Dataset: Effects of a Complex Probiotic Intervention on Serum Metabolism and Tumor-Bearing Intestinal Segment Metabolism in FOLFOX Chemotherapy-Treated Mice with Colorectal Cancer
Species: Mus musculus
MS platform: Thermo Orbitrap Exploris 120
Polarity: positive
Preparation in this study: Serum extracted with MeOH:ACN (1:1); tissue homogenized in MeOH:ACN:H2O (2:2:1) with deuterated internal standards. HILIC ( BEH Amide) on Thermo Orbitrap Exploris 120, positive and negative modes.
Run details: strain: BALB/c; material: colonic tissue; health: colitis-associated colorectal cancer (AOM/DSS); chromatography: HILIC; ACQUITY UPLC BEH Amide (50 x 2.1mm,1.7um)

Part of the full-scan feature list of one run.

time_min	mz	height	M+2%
3.27	255.145	7.1e5	-
3.27	292.175	6.5e5	-
3.27	314.171	5.4e5	-
3.27	310.176	4.2e5	-
3.27	182.092	4.2e5	-
3.27	229.155	4.1e5	-
3.27	225.207	4.0e5	-
3.27	167.081	3.6e5	-
3.27	312.192	2.8e5	-
3.28	232.165	2.2e6	-
3.28	175.119	2.0e6	-
3.28	230.113	1.9e6	-
3.28	188.128	1.4e6	-
3.28	78.956	8.7e5	-
3.28	231.145	5.0e5	-
3.28	177.087	4.4e5	-
3.28	86.060	4.0e5	-
3.28	228.159	3.8e5	-
3.28	703.575	3.3e5	-
3.28	269.161	2.8e5	-
3.29	144.927	1.9e6	-
3.29	144.048	5.7e5	-
3.29	122.071	3.8e5	-
3.30	279.975	3.3e6	-
3.30	361.978	3.1e6	-
3.30	202.969	1.4e6	-
3.30	174.011	1.3e6	-
3.30	242.962	6.1e5	-
3.30	254.148	5.9e5	-
3.31	284.972	3.4e6	-
3.31	509.948	2.9e6	-
3.31	649.997	2.9e6	-
3.31	458.945	2.4e6	-
3.31	626.037	2.4e6	-
3.31	673.956	2.2e6	-
3.31	518.966	2.2e6	-
3.31	728.914	2.1e6	-
3.31	591.951	2.1e6	-
3.31	520.919	2.1e6	-
3.31	376.942	2.1e6	-
3.31	685.934	2.0e6	-
3.31	586.891	2.0e6	-
3.31	668.894	1.9e6	-
3.31	646.911	1.7e6	-
3.31	366.975	1.7e6	-
3.31	750.897	1.6e6	-
3.31	706.932	1.6e6	-
3.31	624.929	1.6e6	-
3.31	602.922	1.4e6	-
3.31	542.927	1.3e6	-
3.31	615.913	1.3e6	-
3.31	448.978	1.3e6	-
3.31	697.916	1.1e6	-
3.31	788.935	1.1e6	-
3.31	468.946	1.0e6	-
3.31	533.910	1.0e6	-
3.31	730.893	9.7e5	-
3.31	308.933	9.1e5	-
3.31	270.978	7.7e5	-
3.31	684.926	7.2e5	-
3.31	390.937	6.9e5	-
3.31	792.892	6.8e5	-
3.31	812.896	5.6e5	-
3.31	530.982	5.6e5	-
3.31	708.914	5.3e5	-
3.31	872.918	5.2e5	-
3.31	336.986	5.1e5	-
3.31	124.073	4.5e5	-
3.31	251.952	4.5e5	-
3.31	172.979	4.4e5	-
3.31	874.896	4.4e5	-
3.31	692.856	4.3e5	-
3.31	752.877	4.1e5	-
3.31	90.977	3.8e5	-
3.33	808.939	4.0e6	-
3.33	578.961	3.8e6	-
3.33	866.981	3.4e6	-
3.33	526.988	3.2e6	-
3.33	704.952	2.9e6	-
3.33	843.020	2.7e6	-
3.33	579.969	2.5e6	-
3.33	472.997	2.4e6	-
3.33	550.949	2.4e6	-
3.33	786.955	2.4e6	-
3.33	390.994	2.2e6	-
3.33	287.070	2.2e6	-
3.33	755.959	2.1e6	-
3.33	254.982	1.8e6	-
3.33	714.956	1.6e6	-
3.33	948.983	1.6e6	-
3.33	890.942	1.6e6	-
3.33	521.927	1.5e6	-
3.33	856.026	1.5e6	-
3.33	146.019	1.4e6	-
3.33	660.964	1.4e6	-
3.33	832.899	1.3e6	-
3.33	810.917	1.3e6	-
3.33	586.474	1.2e6	-
3.33	603.930	1.2e6	-
3.33	950.964	1.1e6	-
3.33	868.959	1.0e6	-
3.33	539.470	9.3e5	-
3.33	870.938	8.3e5	-
3.33	742.967	7.6e5	-
3.33	492.908	7.5e5	-
3.33	106.996	7.3e5	-
3.33	709.894	7.2e5	-
3.33	228.021	6.7e5	-
3.33	129.957	5.5e5	-
3.33	418.989	5.4e5	-
3.33	790.916	4.1e5	-
3.33	135.003	3.9e5	-
3.33	894.902	3.5e5	-
3.33	604.926	3.0e5	-
3.34	692.020	4.1e6	-
3.34	668.059	4.0e6	-
3.34	551.975	2.7e6	-
3.34	774.023	2.7e6	-
3.34	177.038	2.5e6	-
3.34	633.979	2.0e6	-
3.34	529.993	1.6e6	-
3.34	715.982	1.5e6	-
3.34	192.014	1.4e6	-
3.34	104.996	1.4e6	-
3.34	447.990	1.3e6	-
3.34	776.001	1.1e6	-
3.34	611.995	1.1e6	-
3.34	492.042	1.1e6	-
3.34	516.451	9.9e5	-
3.34	217.067	9.3e5	-
3.34	858.004	8.4e5	-
3.34	574.045	7.7e5	-
3.34	590.014	6.6e5	-
3.34	695.977	5.6e5	-
3.34	137.045	5.2e5	-
3.34	859.983	4.7e5	-
3.35	105.995	4.0e6	-
3.35	321.997	3.7e6	-
3.35	328.035	3.3e6	-
3.35	404.001	3.2e6	-
3.35	155.056	2.4e6	-
3.35	133.074	1.6e6	-
3.35	104.997	1.4e6	-
3.35	246.032	1.4e6	-
3.35	144.985	1.3e6	-
3.35	469.972	1.3e6	-
3.35	410.038	1.1e6	-
3.35	486.005	1.0e6	-
3.35	531.972	6.2e5	-
3.35	553.955	5.3e5	-
3.35	104.998	4.7e5	-
3.35	493.933	4.5e5	-
3.35	198.022	4.1e5	-
3.35	509.965	4.0e5	-
3.35	104.982	3.4e5	-
3.35	299.009	2.6e5	-
3.36	387.969	2.0e6	-
3.36	399.927	7.1e5	-
3.36	449.968	6.1e5	-
3.36	268.014	5.6e5	-
3.36	365.987	4.5e5	-
3.37	438.916	3.3e6	-
3.37	210.956	3.1e6	-
3.37	337.145	1.4e6	-
3.37	200.068	1.2e6	-
3.37	460.924	1.1e6	-
3.37	564.909	1.0e6	-
3.37	116.082	8.2e5	-
3.37	482.907	8.1e5	-
3.37	294.938	6.4e5	-
3.37	269.993	5.8e5	-
3.37	511.970	5.0e5	-
3.37	329.007	4.9e5	-
3.37	130.958	3.9e5	-
3.37	378.921	3.9e5	-
3.37	670.874	3.9e5	-
3.37	266.923	3.8e5	-
3.37	344.984	3.8e5	-
3.37	427.962	3.7e5	-
3.37	106.971	2.9e5	-
3.37	754.856	2.6e5	-
3.38	504.888	2.1e6	-
3.38	125.021	1.3e6	-
3.38	648.891	1.2e6	-
3.38	462.902	1.1e6	-
3.38	309.986	8.6e5	-
3.38	626.910	8.1e5	-
3.38	544.906	7.2e5	-
3.38	590.850	6.7e5	-
3.38	296.918	6.7e5	-
3.38	522.925	6.3e5	-
3.38	732.873	4.8e5	-
3.38	710.891	4.2e5	-
3.38	345.947	4.0e5	-
3.38	595.951	3.3e5	-
3.39	266.098	2.8e6	-
3.39	281.207	2.8e6	-
3.39	400.903	2.2e6	-
3.39	263.197	1.7e6	-
3.39	462.878	1.4e6	-
3.39	348.100	1.2e6	-
3.39	484.885	1.2e6	-
3.39	528.849	1.2e6	-
3.39	592.829	1.2e6	-
3.39	546.886	1.0e6	-
3.39	630.868	8.5e5	-
3.39	628.888	8.1e5	-
3.39	430.103	7.8e5	-
3.39	566.888	7.6e5	-
3.39	544.881	7.1e5	-
3.39	650.871	6.8e5	-
3.39	568.868	6.6e5	-
3.39	588.871	5.8e5	-
3.39	247.004	5.0e5	-
3.39	758.815	4.8e5	-
3.39	674.833	4.7e5	-
3.39	208.938	4.4e5	-
3.39	411.010	3.9e5	-
3.39	780.800	3.8e5	-
3.39	612.831	3.5e5	-
3.39	712.870	3.3e5	-
3.39	568.842	3.3e5	-
3.39	794.874	3.0e5	-
3.40	103.039	3.8e6	-
3.40	163.110	3.8e6	-
3.40	402.882	2.4e6	-
3.40	446.846	2.1e6	-
3.40	654.829	1.4e6	-
3.40	676.811	1.3e6	-
3.40	526.883	1.2e6	-
3.40	652.849	1.1e6	-
3.40	508.846	1.1e6	-
3.40	464.882	1.1e6	-
3.40	884.794	9.0e5	-
3.40	486.839	7.5e5	-
3.40	614.811	6.8e5	-
3.40	380.900	6.0e5	-
3.40	822.793	5.8e5	-
3.40	734.852	5.8e5	-
3.40	358.892	4.8e5	-
3.40	672.853	4.7e5	-
3.40	928.757	4.5e5	-
3.40	720.775	4.2e5	-
3.40	332.895	4.1e5	-
3.40	636.793	3.8e5	-
3.40	782.774	3.7e5	-
3.40	796.852	3.6e5	-
3.40	880.835	3.4e5	-
3.40	335.927	3.1e5	-
3.40	954.683	3.0e5	-
3.40	966.795	3.0e5	-
3.40	811.801	3.0e5	-
3.40	1050.782	2.9e5	-
3.40	878.857	2.7e5	-
3.41	380.874	3.7e6	-
3.41	424.864	2.3e6	-
3.41	318.900	2.2e6	-
3.41	486.864	2.1e6	-
3.41	570.847	2.0e6	-
3.41	632.847	1.7e6	-
3.41	548.865	1.3e6	-
3.41	716.829	1.1e6	-
3.41	524.904	8.5e5	-
3.41	800.812	8.0e5	-
3.41	506.867	7.9e5	-
3.41	530.828	7.8e5	-
3.41	698.794	7.0e5	-
3.41	906.775	7.0e5	-
3.41	760.793	6.6e5	-
3.41	252.928	6.4e5	-
3.41	738.811	6.3e5	-
3.41	319.895	6.1e5	-
3.41	1052.757	5.7e5	-
3.41	552.811	5.6e5	-
3.41	882.814	5.4e5	-
3.41	968.776	5.4e5	-
3.41	798.832	4.8e5	-
3.41	610.862	4.4e5	-
3.41	990.758	4.3e5	-
3.41	714.850	3.9e5	-
3.41	419.138	3.6e5	-
3.41	778.828	3.6e5	-
3.41	1136.739	3.4e5	-
3.42	203.139	1.4e6	-
3.42	290.884	6.9e5	-
3.42	250.892	6.9e5	-
3.42	694.847	6.1e5	-
3.42	262.982	5.0e5	-
3.42	375.957	4.9e5	-
3.42	359.888	3.3e5	-
3.44	356.856	3.8e5	-
3.44	425.860	3.6e5	-
3.44	192.111	2.9e5	-
3.45	204.123	1.6e6	-
3.45	210.133	6.2e5	-
3.45	477.889	4.9e5	-
3.45	667.861	4.3e5	-
3.45	583.879	3.8e5	-
3.45	195.112	3.3e5	-
3.45	543.861	2.9e5	-
3.45	897.825	2.7e5	-
3.46	187.108	3.6e6	-
3.46	331.932	2.8e6	-
3.46	120.003	2.7e6	-
3.46	118.061	2.2e6	-
3.46	144.102	2.0e6	-
3.46	265.960	1.7e6	-
3.46	307.970	1.7e6	-
3.46	347.963	1.3e6	-
3.46	371.924	1.3e6	-
3.46	129.066	1.2e6	-
3.46	437.896	1.1e6	-
3.46	288.203	1.0e6	-
3.46	160.133	9.8e5	-
3.46	413.935	9.6e5	-
3.46	202.006	8.4e5	-
3.46	227.139	6.9e5	-
3.46	182.092	6.5e5	-
3.46	274.187	6.3e5	-
3.46	241.999	6.0e5	-
3.46	453.927	5.8e5	-
3.46	389.974	5.2e5	-
3.46	227.114	4.8e5	-
3.46	159.996	4.6e5	-
3.46	186.149	4.4e5	-
3.46	539.915	4.4e5	-
3.46	519.899	4.1e5	-
3.46	243.109	4.1e5	-
3.46	415.914	4.1e5	-
3.46	284.009	4.0e5	-
3.46	499.896	4.0e5	-
3.46	645.879	3.9e5	-
3.46	561.897	3.8e5	-
3.46	192.134	3.7e5	-
3.46	174.148	3.6e5	-
3.46	246.156	3.6e5	-
3.46	428.946	3.1e5	-
3.46	144.048	3.1e5	-
3.46	729.861	3.0e5	-
3.46	192.132	2.9e5	-
3.46	477.914	2.9e5	-
3.46	225.968	2.7e5	-
3.46	495.938	2.6e5	-
3.47	133.074	8.7e5	-
3.47	76.039	8.3e5	-
3.47	157.097	4.3e5	-
3.47	267.107	3.5e5	-
3.47	194.127	3.5e5	-
3.47	196.097	3.1e5	-
3.48	121.105	3.1e6	-
3.48	281.150	5.7e5	-
3.48	176.103	5.6e5	-
3.48	85.132	5.5e5	-
3.48	239.139	3.7e5	-
3.49	122.076	3.8e6	-
3.49	190.144	3.0e6	4
3.49	121.079	2.1e6	-
3.49	230.084	1.2e6	-
3.49	99.055	1.1e6	-
3.49	126.102	8.2e5	-
3.49	130.097	6.9e5	-
3.49	131.081	6.0e5	-
3.49	189.179	5.3e5	-
3.49	78.956	3.4e5	-
3.50	166.053	1.3e6	-
3.50	160.097	1.0e6	-
3.50	194.118	9.3e5	-
3.50	246.108	8.7e5	-
3.50	212.974	6.2e5	-
3.50	190.993	6.1e5	-
3.50	159.168	6.0e5	-
3.50	132.066	4.0e5	-
3.50	177.131	3.8e5	-
3.50	216.159	3.3e5	-
3.50	252.967	2.9e5	-
3.50	210.017	2.8e5	-
3.50	318.939	2.6e5	-
3.51	206.048	1.1e6	-
3.51	148.097	8.6e5	-
3.51	119.118	8.1e5	-
3.51	142.134	5.7e5	-
3.51	218.139	4.5e5	-
3.51	230.124	4.5e5	-
3.51	124.087	3.5e5	-
3.51	125.082	3.4e5	-
3.51	152.070	3.0e5	-
3.51	184.920	2.6e5	-
3.52	146.165	2.6e6	-
3.52	120.065	2.0e6	-
3.52	230.113	1.2e6	-
3.52	275.135	5.1e5	-
3.52	288.167	3.9e5	-
3.52	158.092	3.6e5	-
3.52	436.082	3.4e5	-
3.52	199.119	3.4e5	-
3.52	376.059	3.3e5	-
3.52	460.042	2.8e5	-
3.52	273.181	2.6e5	-
3.52	70.065	2.6e5	-
3.54	86.060	3.6e6	-
